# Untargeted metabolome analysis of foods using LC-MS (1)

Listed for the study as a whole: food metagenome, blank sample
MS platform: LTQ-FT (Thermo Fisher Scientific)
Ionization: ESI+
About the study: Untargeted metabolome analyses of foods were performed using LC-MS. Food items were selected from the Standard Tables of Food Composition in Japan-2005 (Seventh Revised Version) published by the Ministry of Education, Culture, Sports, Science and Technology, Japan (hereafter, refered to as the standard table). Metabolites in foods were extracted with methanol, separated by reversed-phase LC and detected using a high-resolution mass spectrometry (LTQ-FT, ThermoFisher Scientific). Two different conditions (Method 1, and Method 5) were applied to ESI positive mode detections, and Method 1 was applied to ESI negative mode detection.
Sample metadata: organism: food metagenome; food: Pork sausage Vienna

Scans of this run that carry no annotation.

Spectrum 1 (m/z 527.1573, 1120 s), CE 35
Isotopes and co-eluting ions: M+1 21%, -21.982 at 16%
M/Z RelativeIntensity
305.1047 56
347.1303 635
365.1714 999
366.2104 42
467.2398 379
468.3408 44
509.1824 178

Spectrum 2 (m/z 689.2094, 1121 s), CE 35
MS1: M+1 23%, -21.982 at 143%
M/Z RelativeIntensity
347.2109 248
365.1971 296
467.2935 110
509.2076 676
510.1830 76
527.2136 999
528.2784 69
629.3261 470
630.4224 58
671.3976 119

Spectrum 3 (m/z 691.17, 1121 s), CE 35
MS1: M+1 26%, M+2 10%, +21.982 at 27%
M/Z RelativeIntensity
347.1552 202
348.8828 999
366.2824 243
509.2947 190
510.2938 473
527.2581 386
528.2758 825
529.3932 255
630.3139 481
631.1987 188

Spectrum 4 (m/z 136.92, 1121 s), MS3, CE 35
M/Z RelativeIntensity
69.8121 762
128.4842 999

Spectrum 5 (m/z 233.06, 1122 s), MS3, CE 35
M/Z RelativeIntensity
96.8803 999
136.9847 48

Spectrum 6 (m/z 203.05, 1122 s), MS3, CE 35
M/Z RelativeIntensity
142.9387 999

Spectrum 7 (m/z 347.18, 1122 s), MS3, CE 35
M/Z RelativeIntensity
185.1141 848
202.9439 214
313.1378 57
317.1504 999

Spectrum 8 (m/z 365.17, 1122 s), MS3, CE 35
M/Z RelativeIntensity
203.0523 999
213.6447 81
245.1257 91
305.1172 939
335.3075 79
347.1887 152

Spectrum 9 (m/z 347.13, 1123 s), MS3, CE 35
M/Z RelativeIntensity
185.1260 372
210.1877 561
273.7048 768
287.2000 999

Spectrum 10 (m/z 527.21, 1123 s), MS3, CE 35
M/Z RelativeIntensity
185.0724 174
347.1660 841
365.2217 999
393.6417 52
407.3391 178
497.2297 371
509.2458 268
510.3922 52

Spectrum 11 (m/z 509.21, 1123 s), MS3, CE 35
M/Z RelativeIntensity
184.8378 51
347.1503 999

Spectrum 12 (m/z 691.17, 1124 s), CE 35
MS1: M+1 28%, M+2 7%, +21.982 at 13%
M/Z RelativeIntensity
348.9996 999
365.1814 83
509.2045 73
510.2996 177
511.2647 99
527.3414 140
528.2961 273
529.1303 61
630.3726 166
631.3575 43

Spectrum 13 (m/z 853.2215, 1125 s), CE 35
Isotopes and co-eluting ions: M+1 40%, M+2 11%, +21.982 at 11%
M/Z RelativeIntensity
348.9332 999
509.2313 185
510.9053 92
559.5862 82
630.5718 78
640.6732 78
672.3888 275
689.5105 220
690.4079 392
834.8569 80

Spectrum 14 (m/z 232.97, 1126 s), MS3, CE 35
M/Z RelativeIntensity
96.9105 999

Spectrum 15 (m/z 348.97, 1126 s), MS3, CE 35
M/Z RelativeIntensity
118.9512 142
137.0490 999
232.9870 310

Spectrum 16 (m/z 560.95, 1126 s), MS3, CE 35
M/Z RelativeIntensity
233.1612 87
349.0167 999

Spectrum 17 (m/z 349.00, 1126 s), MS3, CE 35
M/Z RelativeIntensity
118.9679 59
136.9749 999
233.0834 442
247.2059 44

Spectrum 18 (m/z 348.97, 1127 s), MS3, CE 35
M/Z RelativeIntensity
109.8704 56
118.9706 65
136.9667 999
232.9088 216

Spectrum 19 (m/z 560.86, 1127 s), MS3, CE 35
M/Z RelativeIntensity
232.9659 42
348.3071 123
349.0925 999
358.2822 77

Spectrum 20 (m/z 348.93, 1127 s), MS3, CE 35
M/Z RelativeIntensity
118.8825 66
136.9893 999
250.4686 147
318.3245 247
330.9624 151

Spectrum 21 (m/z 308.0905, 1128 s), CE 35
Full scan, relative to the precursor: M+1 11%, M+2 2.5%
M/Z RelativeIntensity
161.9398 236
178.9565 999
233.0715 186
290.1421 93

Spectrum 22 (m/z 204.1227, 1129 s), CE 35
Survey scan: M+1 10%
M/Z RelativeIntensity
84.8746 429
144.0288 82
145.0215 999

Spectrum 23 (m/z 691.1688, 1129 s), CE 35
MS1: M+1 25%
M/Z RelativeIntensity
347.2904 98
349.0763 999
510.1946 140
510.9014 150
527.3814 85
528.2386 189
529.2798 87
630.3342 89
672.3641 214
673.3315 110

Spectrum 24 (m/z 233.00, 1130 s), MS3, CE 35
M/Z RelativeIntensity
74.5415 97
96.9061 999
137.2384 171
185.1954 240

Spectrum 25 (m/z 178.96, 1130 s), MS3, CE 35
M/Z RelativeIntensity
161.8915 999

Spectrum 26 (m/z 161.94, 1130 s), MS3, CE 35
M/Z RelativeIntensity
115.9292 112
143.8740 999

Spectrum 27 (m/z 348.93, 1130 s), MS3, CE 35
M/Z RelativeIntensity
118.9877 251
136.4374 382
137.1207 999
233.0800 364
242.2856 71
254.6848 57

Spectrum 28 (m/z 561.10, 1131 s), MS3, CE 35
M/Z RelativeIntensity
348.8137 999
349.4481 539

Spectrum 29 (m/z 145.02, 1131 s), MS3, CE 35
M/Z RelativeIntensity
84.9158 999

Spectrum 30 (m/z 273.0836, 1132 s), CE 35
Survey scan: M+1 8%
M/Z RelativeIntensity
136.9501 999

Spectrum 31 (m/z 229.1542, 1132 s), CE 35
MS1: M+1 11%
M/Z RelativeIntensity
69.9570 58
123.9379 68
141.9442 999
169.8644 192

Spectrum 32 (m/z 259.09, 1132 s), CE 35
M/Z RelativeIntensity
122.9592 400
130.0185 50
136.9689 999

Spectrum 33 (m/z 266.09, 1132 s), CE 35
M/Z RelativeIntensity
129.8351 49
137.0151 999
144.0438 57
248.2169 40
258.0347 96

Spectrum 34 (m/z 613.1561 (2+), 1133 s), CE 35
M/Z RelativeIntensity
355.1551 665
466.2458 61
484.1660 999
595.3002 217

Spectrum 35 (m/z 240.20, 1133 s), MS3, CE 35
M/Z RelativeIntensity
239.6343 999

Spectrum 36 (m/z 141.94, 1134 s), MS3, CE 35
M/Z RelativeIntensity
69.8824 964
95.9428 51
113.0481 45
114.0021 999

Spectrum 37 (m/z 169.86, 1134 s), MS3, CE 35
M/Z RelativeIntensity
114.0958 79
134.2286 392
142.0188 999

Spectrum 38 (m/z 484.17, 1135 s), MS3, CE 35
M/Z RelativeIntensity
355.2113 999
409.3339 45

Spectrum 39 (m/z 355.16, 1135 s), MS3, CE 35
M/Z RelativeIntensity
130.0585 283
177.0576 167
208.8758 560
210.9989 999
234.9821 640
262.1161 188
298.1501 175
320.2818 111
337.1288 549
337.8788 93

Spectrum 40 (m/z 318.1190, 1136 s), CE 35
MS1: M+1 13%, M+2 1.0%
M/Z RelativeIntensity
136.9834 184
182.0141 999

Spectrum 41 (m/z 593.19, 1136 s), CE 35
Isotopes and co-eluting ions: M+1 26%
M/Z RelativeIntensity
295.0306 45
298.8932 158
431.1212 999
461.0067 127

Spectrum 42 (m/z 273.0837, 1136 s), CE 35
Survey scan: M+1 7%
M/Z RelativeIntensity
136.9184 999

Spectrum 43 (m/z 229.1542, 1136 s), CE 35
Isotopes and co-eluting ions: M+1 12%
M/Z RelativeIntensity
69.9513 67
124.0201 101
141.9638 999
169.9962 187

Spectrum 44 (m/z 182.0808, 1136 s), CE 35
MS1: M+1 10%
M/Z RelativeIntensity
135.9848 185
164.9536 999

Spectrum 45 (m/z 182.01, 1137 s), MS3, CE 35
M/Z RelativeIntensity
135.9558 171
164.9669 999

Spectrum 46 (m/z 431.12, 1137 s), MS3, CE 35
M/Z RelativeIntensity
137.0354 999

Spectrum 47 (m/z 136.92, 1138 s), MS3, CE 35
M/Z RelativeIntensity
110.0086 999

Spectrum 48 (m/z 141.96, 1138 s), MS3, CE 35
M/Z RelativeIntensity
70.0034 999
95.5984 56
114.0052 979

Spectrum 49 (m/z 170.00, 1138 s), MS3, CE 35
M/Z RelativeIntensity
114.0309 501
124.0465 44
142.0456 999

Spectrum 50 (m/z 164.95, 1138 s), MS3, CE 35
M/Z RelativeIntensity
119.0259 182
122.9735 212
146.9018 999

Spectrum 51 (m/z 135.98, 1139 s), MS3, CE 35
M/Z RelativeIntensity
119.0015 999

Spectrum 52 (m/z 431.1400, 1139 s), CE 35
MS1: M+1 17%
M/Z RelativeIntensity
136.9473 999

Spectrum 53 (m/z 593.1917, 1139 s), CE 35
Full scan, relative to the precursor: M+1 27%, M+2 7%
M/Z RelativeIntensity
268.7957 43
294.9434 62
298.9980 233
325.2111 63
431.0462 999
461.0468 87

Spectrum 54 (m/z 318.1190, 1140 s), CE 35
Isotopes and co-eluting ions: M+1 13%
M/Z RelativeIntensity
137.0038 279
181.9900 999

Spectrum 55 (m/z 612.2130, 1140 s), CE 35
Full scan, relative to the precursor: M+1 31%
M/Z RelativeIntensity
431.0267 999
475.2776 75
594.0919 84

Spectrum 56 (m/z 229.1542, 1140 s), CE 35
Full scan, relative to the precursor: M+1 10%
M/Z RelativeIntensity
124.0052 77
142.0208 999
169.9860 230

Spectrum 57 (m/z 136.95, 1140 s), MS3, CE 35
M/Z RelativeIntensity
65.7858 999

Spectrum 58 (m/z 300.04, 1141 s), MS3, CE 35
M/Z RelativeIntensity
202.2355 999

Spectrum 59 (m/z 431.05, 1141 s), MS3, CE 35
M/Z RelativeIntensity
136.9893 999
354.9666 80

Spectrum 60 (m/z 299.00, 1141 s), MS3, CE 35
M/Z RelativeIntensity
137.1080 999

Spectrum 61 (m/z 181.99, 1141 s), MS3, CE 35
M/Z RelativeIntensity
136.0754 237
165.0376 999

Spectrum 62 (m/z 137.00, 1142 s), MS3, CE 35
M/Z RelativeIntensity
109.9375 999

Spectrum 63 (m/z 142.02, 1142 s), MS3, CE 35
M/Z RelativeIntensity
69.8785 694
95.9467 97
113.9371 999

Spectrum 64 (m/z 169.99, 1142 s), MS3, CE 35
M/Z RelativeIntensity
114.2008 211
124.1184 74
125.9314 210
141.9776 999

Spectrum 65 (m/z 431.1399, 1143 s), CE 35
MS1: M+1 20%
M/Z RelativeIntensity
136.9831 999

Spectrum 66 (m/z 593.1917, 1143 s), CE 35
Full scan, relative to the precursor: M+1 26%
M/Z RelativeIntensity
235.2653 112
241.7762 50
298.9090 248
431.0265 999

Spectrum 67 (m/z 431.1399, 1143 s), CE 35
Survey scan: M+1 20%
M/Z RelativeIntensity
136.9599 999
138.0323 389

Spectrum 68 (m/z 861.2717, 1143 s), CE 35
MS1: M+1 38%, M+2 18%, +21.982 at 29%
M/Z RelativeIntensity
430.4476 188
431.1802 999
679.0673 52
725.5434 73

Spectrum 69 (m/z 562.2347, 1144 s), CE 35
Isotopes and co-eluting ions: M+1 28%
M/Z RelativeIntensity
431.0635 999
544.1678 44

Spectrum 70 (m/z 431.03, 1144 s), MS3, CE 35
M/Z RelativeIntensity
136.9220 999
155.1630 131
299.1055 125

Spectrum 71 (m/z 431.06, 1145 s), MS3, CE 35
M/Z RelativeIntensity
137.0685 999
354.8906 110

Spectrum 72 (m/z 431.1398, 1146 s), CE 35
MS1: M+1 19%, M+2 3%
M/Z RelativeIntensity
136.9505 999

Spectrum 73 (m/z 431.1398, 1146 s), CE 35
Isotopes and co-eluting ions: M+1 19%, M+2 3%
M/Z RelativeIntensity
136.8981 999
138.0249 494
244.1665 43

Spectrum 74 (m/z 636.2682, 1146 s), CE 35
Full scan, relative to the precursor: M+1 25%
M/Z RelativeIntensity
271.0105 47
288.9458 89
325.0076 999
486.7726 210
618.2054 157

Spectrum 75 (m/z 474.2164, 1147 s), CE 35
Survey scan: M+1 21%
M/Z RelativeIntensity
293.7395 633
311.2341 349
311.9053 441
324.8516 401
345.4050 401
414.0027 408
415.9010 410
438.2148 317
455.9824 999
465.4845 293

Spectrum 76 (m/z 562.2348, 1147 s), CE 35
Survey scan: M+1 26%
M/Z RelativeIntensity
425.8312 92
431.0112 999
432.8846 206
487.2244 167
515.3320 48
544.1175 289

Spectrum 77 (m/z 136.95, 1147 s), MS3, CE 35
M/Z RelativeIntensity
110.0846 999

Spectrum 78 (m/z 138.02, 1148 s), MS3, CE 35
M/Z RelativeIntensity
120.1582 999

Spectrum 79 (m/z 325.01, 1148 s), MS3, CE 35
M/Z RelativeIntensity
126.4533 151
145.0528 999
162.9416 744
252.8093 294
270.9605 424
288.8326 573

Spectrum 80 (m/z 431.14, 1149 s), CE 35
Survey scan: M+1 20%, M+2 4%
M/Z RelativeIntensity
136.9434 999
137.9484 550

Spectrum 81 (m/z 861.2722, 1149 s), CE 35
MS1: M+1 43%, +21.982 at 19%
M/Z RelativeIntensity
429.2755 46
430.9865 999
699.2158 45
725.2265 293
843.2308 73

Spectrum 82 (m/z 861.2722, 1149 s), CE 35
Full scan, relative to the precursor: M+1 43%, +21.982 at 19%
M/Z RelativeIntensity
431.0087 999
432.0667 523
725.3216 92
741.6800 41
764.3643 82
826.0032 190

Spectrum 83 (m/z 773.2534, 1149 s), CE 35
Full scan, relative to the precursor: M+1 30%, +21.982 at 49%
M/Z RelativeIntensity
343.1031 239
402.8683 112
453.2396 105
468.9028 754
582.6176 185
599.4886 211
631.3467 259
636.8546 370
640.9155 362
755.4999 999

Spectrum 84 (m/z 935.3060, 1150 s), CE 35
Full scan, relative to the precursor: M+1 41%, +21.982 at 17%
M/Z RelativeIntensity
430.8028 784
523.3375 264
642.5064 404
844.5564 498
889.9211 844
917.6189 999

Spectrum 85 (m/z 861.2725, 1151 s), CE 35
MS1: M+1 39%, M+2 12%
M/Z RelativeIntensity
430.9951 999
725.0910 336

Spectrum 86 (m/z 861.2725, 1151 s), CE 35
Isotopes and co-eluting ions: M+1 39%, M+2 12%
M/Z RelativeIntensity
430.9953 999
431.8853 212
725.2988 255

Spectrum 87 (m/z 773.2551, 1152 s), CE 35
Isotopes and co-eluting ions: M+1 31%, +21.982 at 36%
M/Z RelativeIntensity
431.1706 999
488.4463 209
754.7410 440
755.8107 209

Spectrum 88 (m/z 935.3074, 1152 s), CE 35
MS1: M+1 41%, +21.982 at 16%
M/Z RelativeIntensity
430.8990 760
899.2281 999

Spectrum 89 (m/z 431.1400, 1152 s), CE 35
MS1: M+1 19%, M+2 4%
M/Z RelativeIntensity
136.9729 999
137.9233 190
138.9571 91
397.1240 57
409.1990 93

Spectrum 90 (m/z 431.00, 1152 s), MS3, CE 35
M/Z RelativeIntensity
137.0505 999
193.6144 191
269.2791 319

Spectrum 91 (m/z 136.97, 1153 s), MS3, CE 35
M/Z RelativeIntensity
57.0301 999

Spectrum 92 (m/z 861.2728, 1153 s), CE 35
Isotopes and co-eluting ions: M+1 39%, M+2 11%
M/Z RelativeIntensity
430.9320 999
431.7302 163
432.3318 241
528.3199 116
725.3036 200
803.6892 46

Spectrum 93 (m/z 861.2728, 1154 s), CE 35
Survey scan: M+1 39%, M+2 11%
M/Z RelativeIntensity
431.0809 309
432.1494 121
432.9155 89
545.0402 250
646.9926 125
707.1559 936
726.0335 137
742.9708 235
766.8900 290
827.0305 999

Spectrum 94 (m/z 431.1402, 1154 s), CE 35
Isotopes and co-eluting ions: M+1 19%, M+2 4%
M/Z RelativeIntensity
136.9079 999
137.9404 401
138.9023 264
397.1562 48

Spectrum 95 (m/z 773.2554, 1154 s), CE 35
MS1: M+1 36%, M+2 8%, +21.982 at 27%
M/Z RelativeIntensity
328.9796 168
374.7946 999
480.1152 260
516.0568 177
527.2593 266
539.4056 185
637.3116 571
714.7835 225
737.0136 363
756.2421 520

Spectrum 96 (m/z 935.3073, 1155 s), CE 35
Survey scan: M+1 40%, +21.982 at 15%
M/Z RelativeIntensity
257.1925 141
502.4483 639
531.0139 999
588.4582 169
916.8261 474

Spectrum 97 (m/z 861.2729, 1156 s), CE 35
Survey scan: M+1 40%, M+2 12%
M/Z RelativeIntensity
397.1857 56
431.2526 630
431.9901 152
451.8016 48
605.1431 57
664.6799 89
707.0175 999
826.9481 899
827.6861 73

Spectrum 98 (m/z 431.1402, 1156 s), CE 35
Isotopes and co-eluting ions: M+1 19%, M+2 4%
M/Z RelativeIntensity
136.9936 999
137.9567 166
139.0718 108
415.2092 162

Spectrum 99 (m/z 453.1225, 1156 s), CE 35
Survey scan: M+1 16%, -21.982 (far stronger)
M/Z RelativeIntensity
159.0279 376
317.1087 999

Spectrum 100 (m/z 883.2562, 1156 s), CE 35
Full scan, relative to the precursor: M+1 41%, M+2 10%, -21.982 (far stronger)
M/Z RelativeIntensity
453.1849 999
